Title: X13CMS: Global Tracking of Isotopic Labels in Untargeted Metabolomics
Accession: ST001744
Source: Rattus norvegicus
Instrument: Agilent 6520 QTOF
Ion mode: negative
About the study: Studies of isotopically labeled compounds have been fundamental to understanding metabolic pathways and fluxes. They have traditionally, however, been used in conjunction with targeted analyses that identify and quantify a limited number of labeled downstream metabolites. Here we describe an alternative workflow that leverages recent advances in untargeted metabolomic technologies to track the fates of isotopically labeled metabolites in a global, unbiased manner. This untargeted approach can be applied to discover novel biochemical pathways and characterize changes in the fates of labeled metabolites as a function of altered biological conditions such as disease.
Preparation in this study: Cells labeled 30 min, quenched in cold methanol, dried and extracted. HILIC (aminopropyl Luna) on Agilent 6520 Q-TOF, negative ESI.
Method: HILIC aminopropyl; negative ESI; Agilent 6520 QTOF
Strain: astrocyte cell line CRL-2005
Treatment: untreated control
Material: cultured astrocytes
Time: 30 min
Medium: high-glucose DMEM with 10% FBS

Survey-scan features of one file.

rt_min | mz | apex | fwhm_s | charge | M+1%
19.12 | 276.062 | 5.6e3 | 19 | - | -
19.12 | 517.943 | 3.1e3 | 27 | - | -
19.12 | 461.981 | 2.7e3 | 44 | - | -
19.12 | 717.849 | 2.3e3 | 13 | - | -
19.14 | 304.133 | 7.8e3 | 21 | - | -
19.14 | 344.135 | 5.1e3 | 24 | - | -
19.14 | 288.077 | 4.7e3 | 20 | - | -
19.14 | 320.076 | 3.7e3 | 7 | - | -
19.14 | 637.074 | 3.5e3 | 66 | - | -
19.14 | 389.010 | 3.1e3 | 70 | - | -
19.14 | 214.041 | 2.9e3 | 9 | - | -
19.14 | 646.930 | 2.8e3 | 10 | - | -
19.14 | 706.882 | 2.3e3 | 23 | - | -
19.16 | 133.980 | 7.6e3 | 52 | - | -
19.16 | 263.050 | 3.3e3 | 8 | - | -
19.16 | 400.924 | 3.3e3 | 4 | - | -
19.16 | 293.922 | 2.6e3 | 35 | - | -
19.16 | 371.143 | 2.4e3 | 7 | - | -
19.17 | 670.984 | 3.6e3 | 51 | - | -
19.17 | 519.943 | 3.1e3 | 64 | - | -
19.17 | 450.104 | 2.5e3 | 27 | - | -
19.19 | 357.131 | 5.9e3 | 15 | - | -
19.19 | 486.975 | 2.4e3 | 6 | - | -
19.20 | 325.123 | 7.8e3 | 17 | - | -
19.20 | 426.059 | 2.5e3 | 29 | - | -
19.20 | 704.880 | 2.3e3 | 38 | - | -
19.22 | 248.044 | 2.7e3 | 23 | - | -
19.22 | 213.989 | 2.4e3 | 8 | - | -
19.22 | 728.921 | 2.3e3 | 8 | - | -
19.23 | 344.060 | 3.1e3 | 38 | - | -
19.23 | 695.030 | 2.8e3 | 39 | - | -
19.23 | 368.103 | 2.6e3 | 47 | - | -
19.23 | 413.050 | 2.5e3 | 71 | - | -
19.23 | 324.077 | 2.4e3 | 18 | - | -
19.26 | 646.939 | 3.2e3 | 44 | - | -
19.28 | 473.071 | 8.9e3 | 68 | - | -
19.30 | 261.052 | 7.3e3 | 102 | - | -
19.30 | 263.048 | 3.9e3 | 16 | - | -
19.30 | 406.078 | 2.4e3 | 23 | - | -
19.30 | 435.950 | 2.4e3 | 9 | - | -
19.30 | 382.035 | 2.3e3 | 23 | - | -
19.31 | 531.028 | 6.5e3 | 65 | - | -
19.31 | 130.957 | 3.3e3 | 235 | - | -
19.31 | 590.984 | 3.2e3 | 73 | - | -
19.31 | 728.647 | 3.1e3 | 10 | - | -
19.31 | 533.024 | 2.9e3 | 63 | - | -
19.31 | 208.932 | 2.3e3 | 34 | - | -
19.33 | 666.938 | 2.5e3 | 26 | - | -
19.33 | 764.847 | 2.3e3 | 25 | - | -
19.34 | 588.984 | 4.1e3 | 51 | - | -
19.34 | 566.945 | 3.4e3 | 19 | - | -
19.34 | 300.035 | 2.3e3 | 20 | - | -
19.34 | 728.935 | 2.3e3 | 8 | - | -
19.36 | 555.072 | 5.5e3 | 64 | - | -
19.37 | 613.029 | 4.3e3 | 63 | - | -
19.37 | 331.049 | 2.6e3 | 41 | - | -
19.39 | 344.987 | 6.2e3 | 16 | - | -
19.39 | 648.938 | 3.1e3 | 60 | - | -
19.39 | 167.044 | 3.0e3 | 67 | - | -
19.39 | 788.893 | 2.3e3 | 10 | - | -
19.41 | 451.023 | 3.9e3 | 70 | - | -
19.41 | 778.781 | 3.7e3 | 13 | - | -
19.41 | 622.892 | 2.8e3 | 39 | - | -
19.42 | 564.937 | 3.9e3 | 60 | - | -
19.44 | 178.045 | 5.4e3 | 9 | - | -
19.44 | 508.983 | 4.7e3 | 66 | - | -
19.44 | 668.690 | 4.6e3 | 11 | - | -
19.47 | 119.041 | 6.1e3 | 11 | - | -
19.47 | 148.980 | 3.4e3 | 167 | - | -
19.47 | 310.069 | 3.1e3 | 73 | - | -
19.47 | 790.570 | 2.6e3 | 9 | - | -
19.48 | 674.664 | 3.0e3 | 14 | - | -
19.48 | 568.976 | 2.9e3 | 20 | - | -
19.48 | 842.687 | 2.6e3 | 6 | - | -
19.50 | 675.025 | 2.4e3 | 42 | - | -
19.51 | 449.026 | 1.0e4 | 68 | 1 | 19
19.51 | 482.937 | 5.2e3 | 62 | - | -
19.51 | 542.896 | 3.9e3 | 66 | - | -
19.51 | 285.095 | 2.7e3 | 5 | - | -
19.53 | 506.983 | 6.1e3 | 72 | - | -
19.53 | 624.895 | 3.4e3 | 53 | - | -
19.53 | 706.892 | 2.4e3 | 13 | - | -
19.55 | 146.982 | 9.0e3 | 183 | - | -
19.55 | 426.983 | 6.0e3 | 63 | - | -
19.55 | 600.850 | 2.8e3 | 69 | - | -
19.55 | 877.515 | 2.3e3 | 4 | - | -
19.56 | 958.608 | 2.3e3 | 14 | - | -
19.58 | 307.011 | 2.6e3 | 21 | - | -
19.58 | 650.978 | 2.5e3 | 40 | - | -
19.59 | 424.981 | 8.8e3 | 66 | - | -
19.59 | 460.896 | 4.3e3 | 67 | - | -
19.59 | 932.512 | 2.3e3 | 8 | - | -
19.61 | 593.029 | 3.0e3 | 52 | - | -
19.61 | 682.849 | 2.4e3 | 33 | - | -
19.61 | 843.639 | 2.3e3 | 8 | - | -
19.62 | 369.022 | 5.4e3 | 69 | - | -
19.62 | 726.710 | 2.6e3 | 6 | - | -
19.64 | 119.035 | 5.3e3 | 108 | - | -
19.64 | 484.941 | 4.9e3 | 66 | - | -
19.64 | 566.939 | 3.9e3 | 57 | - | -
